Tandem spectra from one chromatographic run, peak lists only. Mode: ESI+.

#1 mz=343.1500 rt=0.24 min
163.0755|100
105.0336|61
90.9767|31
85.0285|17
143.0191|16
173.0293|14
164.0790|12
127.0391|9
137.0190|8
131.0188|8
198.9859|7
206.9551|6
152.0244|6
97.0285|6
171.0023|6
203.0398|4
199.9877|4
201.0119|4

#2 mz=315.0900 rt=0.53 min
149.0598|100
123.0440|21
163.0390|19
105.0335|15
150.0632|10
147.0439|4
165.0549|4

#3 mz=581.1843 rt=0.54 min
325.0892|100
279.0836|44
326.0923|14
325.1273|4
280.0853|3
191.0288|3
161.1650|2
522.2484|2
95.1215|2

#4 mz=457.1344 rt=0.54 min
140.0681|100
173.0111|12
219.0167|12
97.0282|10
225.1087|10
237.0256|8
241.1039|7
279.0826|6
269.0972|6
316.7855|5
177.0931|5
277.7590|5
97.1078|5
163.7997|5
59.0359|5

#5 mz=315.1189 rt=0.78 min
149.0598|100
105.0335|13
150.0632|10

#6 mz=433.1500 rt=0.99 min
433.1468|100
140.0683|21
328.9926|8
175.0352|7
245.0718|7
188.9154|6
236.7554|6
284.2922|5
166.1244|4

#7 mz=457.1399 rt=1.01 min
245.0695|100
217.0750|65
199.0638|46
381.1223|30
227.0595|22
140.0679|17
363.1127|15
257.0343|13
297.0366|12
246.0730|11
263.0798|9
239.0217|7
235.0856|7
382.1263|6
364.1181|5
200.0674|4
245.0444|3
218.0790|3

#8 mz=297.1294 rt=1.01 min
297.1299|100
170.0573|39
257.0336|31
239.0227|20
269.0327|13
285.0275|12
223.9991|7
267.0167|6
253.0021|6
287.0426|6
275.0449|5
87.0441|5
206.0701|4
234.9915|4
256.0396|2
235.1169|2
205.9884|2
258.0373|2

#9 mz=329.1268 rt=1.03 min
187.0278|100
205.0384|81
329.1258|63
311.1160|62
217.0749|28
199.0641|24
169.0169|11
312.1197|9
125.0965|8
161.0487|7
188.0310|6
143.0377|6
167.0336|5
206.0420|4
205.0811|4
56.9652|4
89.0597|3
223.0486|2

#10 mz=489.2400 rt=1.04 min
329.1267|100
311.1161|35
187.0276|32
205.0381|20
330.1298|16
217.0754|8
199.0641|7
140.0682|6
312.1191|4
169.0169|3
326.1348|2

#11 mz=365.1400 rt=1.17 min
365.1348|100
181.0833|31
207.0620|7
251.1259|6
303.0833|6
74.8999|5
203.9210|5

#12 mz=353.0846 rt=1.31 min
353.0846|100
157.0865|6
139.0752|5

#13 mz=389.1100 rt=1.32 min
389.1057|100
329.0837|20
301.0703|13
163.0753|4
74.0965|4
140.0681|3
257.9534|3
105.9802|2

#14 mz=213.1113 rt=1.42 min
169.0860|100
213.1100|95
195.1016|81
151.0755|46
107.0856|34
177.0911|34
149.0962|32
153.0911|28
167.0340|22
131.0855|17
135.0804|16
123.0804|12
109.0648|11
121.1013|11
196.1055|11
133.1013|10
170.0895|10
195.0654|9

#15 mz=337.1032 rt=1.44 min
337.1025|100
184.1696|69
297.0609|3
84.0807|2
99.0440|2
251.0567|2
84.9597|2
153.0903|1
199.9283|1

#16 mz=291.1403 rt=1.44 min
259.1151|100
139.0390|98
291.1410|53
123.0441|49
165.0547|17
147.0441|16
260.1186|14
151.0755|9
207.0658|8
140.0424|8
95.0493|6
209.1174|6
124.0473|6
161.0601|5
237.1118|4
179.0705|3
99.0442|3
109.0650|2

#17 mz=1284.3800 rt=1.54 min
291.0859|100
139.0390|48
123.0441|24
165.0546|14
292.0892|11
423.1282|7
289.0697|4
151.0388|4
147.0445|3

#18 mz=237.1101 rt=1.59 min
237.1099|100
167.0703|58
70.0654|16
168.0738|8
220.0954|5
221.1040|3
176.0471|3
206.0816|2
151.0392|2
81.0701|2
191.0706|2
219.0999|2
102.0915|2
109.0647|2
183.0311|1
107.0855|1

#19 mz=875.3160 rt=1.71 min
501.1578|100
397.1462|35
502.1609|24
185.0808|17
397.1893|3
498.1478|3
235.0945|3
209.0814|3
200.0430|3
139.0390|2
267.8670|2
510.4748|2
175.0737|2

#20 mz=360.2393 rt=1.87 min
181.0496|100
163.0755|15
360.2394|14
123.0440|10
102.0913|10
146.1177|9
209.0446|6
155.0704|6
199.0599|4
105.0338|4
85.0286|4
159.0654|4
139.0388|4
137.0598|4
95.0491|4
140.0465|4
123.1169|3
207.0661|3

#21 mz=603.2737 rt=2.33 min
245.0696|100
415.1640|93
263.0800|45
227.0589|20
416.1672|19
246.0730|9
264.0834|4
441.1513|2

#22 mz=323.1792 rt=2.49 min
323.1829|100
207.0995|14
301.0956|12
306.2063|11
111.0805|11
135.0804|10
99.0441|9
153.0911|9
305.1734|9
109.0649|8
287.1648|8
125.0961|8
95.0855|8
107.0855|7
123.0805|7
95.0492|7
93.0699|7
123.0420|7

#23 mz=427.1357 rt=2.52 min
427.1418|100
85.0650|63
125.0962|55
99.0441|55
59.0496|48
109.0648|47
123.0806|46
95.0492|40
107.0856|39
95.0856|37
230.0555|31
153.0909|31
127.0755|31
165.0914|31
167.0703|29
135.0804|29
167.1066|28
93.0698|28

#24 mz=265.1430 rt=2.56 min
165.0911|100
265.1413|96
180.0781|41
166.0987|31
176.0832|30
165.0548|29
247.1330|27
208.0731|24
159.0806|20
161.0960|19
173.0597|18
194.0935|18
109.0648|16
205.0858|16
137.0960|15
135.0805|14
161.0598|14
95.0492|14

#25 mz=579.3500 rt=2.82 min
579.3536|100
125.0961|11
463.2664|11
89.0597|11
151.0750|10
59.0499|10
109.0652|9
93.0703|9
227.1291|9
167.0708|9
81.0704|8
95.0860|8
83.0495|8
99.0444|8
107.0860|8
97.0652|7
95.0495|7
191.0714|7

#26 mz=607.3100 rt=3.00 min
369.1951|100
387.2059|22
370.1985|18
229.0750|16
269.1060|13
351.1846|12
333.1735|10
125.0962|8
227.1277|7
245.1386|6
247.0853|6
189.1122|5
388.2087|5
607.3078|4
93.0700|4
241.1111|3
251.0945|3
81.0700|3

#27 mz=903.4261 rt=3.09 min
471.1904|100
245.0699|28
301.0955|25
472.1931|20
263.0800|14
283.0855|11
227.0592|8
241.0743|3
319.1052|3
227.1278|3
302.0987|2
246.0724|2

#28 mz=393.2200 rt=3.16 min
393.2249|100
125.0962|60
95.0856|49
99.0441|41
107.0857|37
123.0806|34
233.1152|33
189.1121|33
109.1012|33
93.0700|31
81.0701|30
149.0962|29
109.0649|27
121.1012|27
99.0806|27
135.0806|27
133.1013|26
127.1117|25

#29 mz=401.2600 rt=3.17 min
125.0962|100
107.0856|82
81.0701|76
109.1013|73
95.0856|68
99.0441|68
93.0700|64
123.0805|61
121.1012|60
97.0650|54
133.1012|52
149.0963|52
97.1012|47
111.0804|47
119.0857|47
137.0961|43
109.0648|43
67.0546|42

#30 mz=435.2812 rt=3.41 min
435.2798|100
125.0961|41
149.0599|35
227.1278|35
109.1013|29
95.0856|28
107.0857|26
81.0701|26
93.0700|21
229.1431|21
149.0235|20
67.0546|19
97.1013|19
245.1378|18
155.1069|18
121.1011|17
119.0857|16
283.1533|16

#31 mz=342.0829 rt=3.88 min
105.0336|100
149.0599|63
163.0755|11
283.0258|9
267.0162|7
265.0184|7
95.0492|7
106.0369|6
150.0633|5
153.0911|4
95.0857|4
150.9842|4
81.0701|4
239.0005|3
109.1013|3
212.9846|3
125.0962|3
107.0856|3

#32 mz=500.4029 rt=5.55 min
459.3236|100
460.3270|35
209.1174|12
465.3570|9
81.0702|4
191.1073|3
149.0962|3
466.3622|3
167.1070|3
109.1014|2
95.0857|2

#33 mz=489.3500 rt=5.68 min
233.1151|100
361.1934|33
417.2559|22
489.3543|20
473.3168|18
305.1293|9
234.1185|9
249.0673|4
95.0856|4
179.1436|3
81.0699|2
119.0858|2
109.0653|2
351.2482|2
185.1536|2
160.9073|2
109.1013|2
193.2162|2

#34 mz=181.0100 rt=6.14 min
116.9720|100
139.9880|94
140.9959|19
98.9613|11
164.0820|8
125.9723|5
117.9810|4
57.9353|4
141.0659|3
139.0978|3
140.0820|3
148.9617|2

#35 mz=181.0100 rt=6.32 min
116.9720|100
139.9879|87
140.9959|17
98.9613|10
164.0820|7
125.9723|5
140.0818|4
117.9808|4
57.9353|4
141.0660|3
139.0978|3
114.9563|3
148.9616|2

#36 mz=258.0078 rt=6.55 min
87.9771|100
104.0084|71
190.0198|21
147.0140|18
105.0036|14
90.9767|10
148.0093|7
155.9646|3
62.9821|3
80.9481|2

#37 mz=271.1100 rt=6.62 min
230.1404|100
231.1241|48
135.0029|41
162.9980|37
124.0872|11
148.0869|10
184.8890|6
90.9766|6
149.0712|4
230.0896|4
64.9779|3
189.1131|3
242.9607|3
61.0250|2
64.9645|2

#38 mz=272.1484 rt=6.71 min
272.1501|100
230.1405|47
232.0693|29
231.1239|25
162.9982|12
135.0028|12
231.1429|6
124.0866|5
90.9766|3
148.0869|3
149.0709|3
184.8893|3
64.9779|2
213.1133|2
189.1136|2
232.1281|2
204.9858|2
225.1089|2

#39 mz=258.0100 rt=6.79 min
87.9771|100
104.0084|67
190.0200|21
147.0141|18
105.0038|14
90.9768|9
80.9479|9
148.0093|6
120.9873|5
155.9646|4
62.9822|4

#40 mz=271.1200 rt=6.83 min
230.1402|100
231.1242|53
135.0029|46
162.9982|38
184.8891|12
90.9766|11
225.1104|10
148.0869|6
124.0868|5
64.9778|5
149.0707|5
133.9825|3
189.1131|3
206.9509|2
209.9688|2

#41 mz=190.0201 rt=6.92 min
104.0084|100
87.9772|70
105.0038|28
107.0606|17
148.0869|14
172.0871|13
125.0710|13
149.0824|8
173.0820|7
84.0446|7
62.9822|6
121.9732|5
149.0703|5
73.0289|5
108.9046|4
149.1075|4
120.9652|4
151.1111|4

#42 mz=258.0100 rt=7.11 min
87.9771|100
104.0084|73
190.0200|23
147.0143|17
80.9480|14
105.0038|11
90.9769|10
148.0096|4
155.9646|4
120.9873|4
62.9821|3

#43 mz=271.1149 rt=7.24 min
271.1151|100
230.1403|80
135.0030|45
231.1242|34
162.9980|19
90.9766|9
124.0870|9
184.8898|7
148.0872|7
189.1140|6
149.0710|6
225.1100|4
254.2481|3
213.1134|2
64.9776|2
230.0911|2
58.0657|2

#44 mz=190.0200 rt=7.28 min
104.0083|100
87.9771|75
105.0037|27
107.0605|17
148.0870|15
125.0710|14
172.0870|12
149.0826|8
84.0446|7
149.0708|7
62.9822|6
173.0822|6
108.9042|6
150.1032|5
149.9307|4
73.0288|4
149.1077|4
106.9049|4

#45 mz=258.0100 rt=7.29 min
87.9771|100
104.0083|68
190.0201|23
147.0142|15
80.9481|11
105.0037|10
90.9769|6
148.0097|4
120.9874|4
155.9642|3

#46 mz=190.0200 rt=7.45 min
104.0084|100
87.9771|70
105.0037|29
125.0711|15
107.0604|14
148.0871|13
172.0874|11
149.0824|9
108.9042|7
173.0817|6
149.9311|6
62.9822|6
84.0447|6
149.0703|6
121.9735|5
149.1072|5
106.9045|5
147.0142|4

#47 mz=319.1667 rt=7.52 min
319.1664|100
82.9451|12
184.8899|11
90.9766|3
64.9778|2
252.8779|2
80.9482|2
104.0081|2
183.8948|1

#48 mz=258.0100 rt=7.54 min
87.9771|100
104.0084|78
190.0201|21
147.0143|14
105.0037|12
80.9481|7
148.0091|7
90.9767|6
120.9872|4

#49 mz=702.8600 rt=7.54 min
226.9517|100
90.9766|51
158.9642|47
362.9273|13
59.0497|11
226.9296|4
89.0600|4
430.9135|4
162.9979|3
87.0449|2
527.0571|2

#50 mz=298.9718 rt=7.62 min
162.9979|100
90.9767|36
184.8893|18
87.9771|14
230.9860|10
104.0084|9
190.0196|7
89.0598|7
164.0013|5
133.0859|5
87.0442|2
95.0107|2

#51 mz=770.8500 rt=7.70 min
226.9517|100
158.9642|49
90.9767|43
362.9267|16
430.9135|6
294.9379|4
227.9552|3

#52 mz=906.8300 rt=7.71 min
226.9518|100
158.9643|50
90.9767|35
362.9263|17
430.9133|12
294.9375|3
227.9548|3

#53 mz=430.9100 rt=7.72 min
90.9767|100
226.9519|48
158.9643|39
268.0620|14
391.1383|8
240.9030|7
238.9076|6
350.1169|4
293.0571|4
80.9480|4
309.0883|2

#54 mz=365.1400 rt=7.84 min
365.1360|100
272.8767|39
300.8727|13
290.8849|13
90.9770|5
308.8067|3
336.8054|2
85.9501|2
157.8872|2
180.9018|2

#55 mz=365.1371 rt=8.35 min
365.1365|100
90.9767|40
256.8656|8
182.2165|7
160.9270|6
64.9759|5

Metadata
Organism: Homo sapiens
Acquired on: Q Exactive
Time: day 4
Material: arm skin swab
Method: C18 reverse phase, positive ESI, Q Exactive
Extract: ethanol-water (9:1)
Keywords: SEED, untargeted metabolomics, fecal
